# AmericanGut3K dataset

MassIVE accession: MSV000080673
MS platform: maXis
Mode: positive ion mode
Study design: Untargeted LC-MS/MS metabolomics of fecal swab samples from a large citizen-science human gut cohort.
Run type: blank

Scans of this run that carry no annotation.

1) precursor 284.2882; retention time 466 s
259.8962 (75), 259.8669 (60), 250.8891 (55), 243.8975 (100), 242.2843 (65), 240.2672 (75), 231.9044 (48), 187.1307 (58), 157.1212 (45), 142.1615 (55), 135.1230 (60), 101.0611 (78), 85.1008 (95)

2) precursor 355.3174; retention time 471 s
353.2816 (13), 350.3139 (5), 337.3308 (5), 332.3067 (24), 331.3033 (100), 314.3053 (16), 313.2983 (19), 296.2920 (7), 285.0176 (6), 230.1402 (7), 227.1281 (9), 206.9380 (8), 184.1759 (10), 177.1290 (12), 153.0923 (12), 143.0841 (8), 140.0778 (8), 135.8951 (5), 131.0895 (15), 117.0799 (9), 115.0580 (9), 101.0414 (7), 99.1176 (7), 99.0646 (14), 95.0155 (20), 95.0010 (5), 89.0428 (22), 77.0058 (8)

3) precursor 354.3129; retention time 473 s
352.1749 (7), 349.3197 (7), 338.3497 (7), 338.3131 (5), 332.3383 (9), 332.3045 (16), 331.8357 (6), 331.3037 (100), 315.2927 (6), 314.2975 (19), 313.2900 (26), 305.8202 (7), 270.1935 (7), 260.2267 (6), 251.2477 (5), 230.1499 (7), 200.1878 (6), 196.1251 (7), 163.1127 (8), 157.1060 (8), 153.0896 (6), 152.0415 (7), 145.1061 (7), 142.1120 (5), 135.0854 (8), 131.0904 (10), 125.1317 (7), 113.0800 (9), 97.0283 (6), 89.0582 (8), 87.0302 (6), 85.1059 (10), 79.0200 (7), 78.0074 (5), 77.0069 (7), 75.0243 (11)

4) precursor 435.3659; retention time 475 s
433.3731 (6), 433.2965 (24), 336.8295 (5), 267.1742 (10), 230.9884 (7), 194.9929 (8), 190.8864 (5), 171.1362 (10), 165.0066 (9), 151.0217 (7), 116.9965 (17), 98.9834 (100)

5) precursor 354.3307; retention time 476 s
352.3186 (6), 349.3160 (30), 333.3033 (17), 332.3042 (34), 331.3004 (100), 313.2958 (40), 278.1516 (5), 253.3018 (6), 249.2522 (10), 239.2246 (6), 235.2460 (7), 217.1928 (6), 205.1576 (6), 177.1651 (8), 149.1009 (9), 149.0802 (7), 147.0833 (18), 131.0913 (16), 117.0761 (18), 113.0799 (12), 103.0605 (7), 99.0633 (21), 98.1032 (10), 95.0177 (8), 93.0373 (12), 86.0953 (8), 85.0983 (6), 78.0104 (8), 75.0258 (14)

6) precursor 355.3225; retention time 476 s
353.2875 (11), 353.1617 (4), 349.3195 (4), 333.8186 (4), 333.3067 (10), 332.3031 (28), 331.8302 (4), 331.3054 (100), 316.2507 (4), 315.3123 (6), 314.2904 (3), 313.2929 (34), 310.3088 (3), 295.2896 (11), 280.8884 (5), 265.1316 (5), 241.2267 (4), 241.1129 (7), 235.2605 (6), 228.0617 (5), 215.9031 (5), 200.8835 (4), 163.1125 (4), 151.1126 (4), 147.0876 (9), 135.0857 (7), 131.0906 (7), 127.0951 (8), 117.0800 (6), 113.0740 (5), 99.1192 (4), 93.0386 (7), 89.0420 (14), 81.0668 (6), 79.0207 (14), 78.0060 (5)

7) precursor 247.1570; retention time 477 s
247.1607 (6), 224.1588 (9), 221.1750 (4), 207.1492 (7), 189.1167 (13), 148.0919 (11), 125.0879 (6), 124.0875 (100), 83.0604 (5)

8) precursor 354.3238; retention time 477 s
354.3217 (100), 352.3690 (7), 351.3239 (6), 349.3081 (21), 338.3364 (10), 333.2923 (5), 332.3093 (33), 331.3018 (100), 329.2849 (5), 314.2932 (28), 313.2885 (26), 298.0572 (9), 296.2824 (8), 295.2779 (14), 275.2755 (6), 257.0731 (6), 247.1151 (11), 215.1289 (11), 163.1157 (10), 161.0929 (12), 147.0820 (15), 141.1085 (12), 135.0895 (10), 131.9772 (6), 131.0904 (24), 119.1528 (6), 117.0703 (12), 115.0593 (10), 95.0173 (19), 90.0391 (7), 77.0044 (6), 76.0252 (7)

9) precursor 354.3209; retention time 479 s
354.3196 (40), 352.3522 (10), 349.3187 (8), 333.3073 (13), 332.3071 (28), 331.9091 (7), 331.3036 (100), 330.7673 (10), 323.7967 (8), 314.3005 (14), 313.2934 (35), 295.2833 (7), 271.2440 (7), 267.1997 (7), 245.1916 (9), 237.0824 (8), 210.1035 (11), 205.1584 (8), 189.1673 (7), 159.1183 (7), 147.0859 (21), 145.0995 (8), 135.0841 (7), 131.0891 (21), 126.1431 (9), 121.0474 (7), 117.0717 (11), 117.0488 (9), 114.0797 (8), 101.0397 (7), 99.0611 (8), 93.0681 (9), 89.0587 (9), 86.0513 (9), 85.0489 (9), 77.0062 (29)

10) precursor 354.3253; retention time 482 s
354.3226 (61), 350.3142 (7), 349.3091 (7), 332.7623 (4), 332.3055 (32), 332.1409 (4), 331.3058 (100), 328.9933 (4), 314.2953 (19), 313.2969 (25), 310.3087 (8), 290.8823 (5), 233.1439 (4), 220.1767 (5), 184.1714 (3), 161.0987 (3), 149.0991 (5), 147.0831 (9), 145.1088 (5), 135.0819 (10), 133.0907 (4), 131.0771 (4), 127.0885 (4), 117.0747 (9), 113.0786 (11), 113.0474 (4), 107.0572 (5), 97.0994 (6), 97.0445 (4), 95.0159 (9), 93.0375 (8), 85.0488 (6), 79.0182 (5), 77.0072 (12), 76.0316 (4), 75.0248 (15)

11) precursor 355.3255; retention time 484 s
355.3210 (30), 353.2866 (4), 351.3134 (5), 350.3007 (5), 349.3116 (11), 344.8541 (4), 338.3369 (3), 337.2879 (8), 333.3056 (6), 332.3007 (19), 331.8334 (5), 331.3047 (100), 329.8992 (3), 315.2944 (11), 314.2926 (7), 313.2887 (14), 295.2866 (4), 215.1826 (6), 159.1216 (4), 149.0957 (4), 147.0800 (7), 145.1077 (5), 142.1264 (6), 139.1429 (5), 135.0863 (4), 131.0910 (13), 125.1300 (5), 117.0732 (12), 113.0807 (5), 101.0993 (6), 99.0646 (5), 97.1044 (4), 95.0174 (6), 83.0890 (4), 78.0043 (5), 77.0047 (9)

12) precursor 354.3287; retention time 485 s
352.3323 (10), 349.3279 (7), 332.3156 (26), 331.3041 (100), 330.2911 (8), 314.2921 (21), 313.2867 (9), 310.3108 (13), 295.2709 (4), 287.2232 (5), 254.2500 (6), 183.1755 (5), 176.0965 (6), 161.1021 (8), 159.1228 (8), 156.1254 (5), 145.1057 (13), 135.0873 (17), 131.0886 (13), 121.0687 (9), 118.0669 (10), 117.0592 (4), 104.0617 (5), 97.0983 (8), 95.0095 (8), 89.0450 (6), 85.1035 (13), 79.0200 (6), 78.0062 (8), 77.0057 (14)
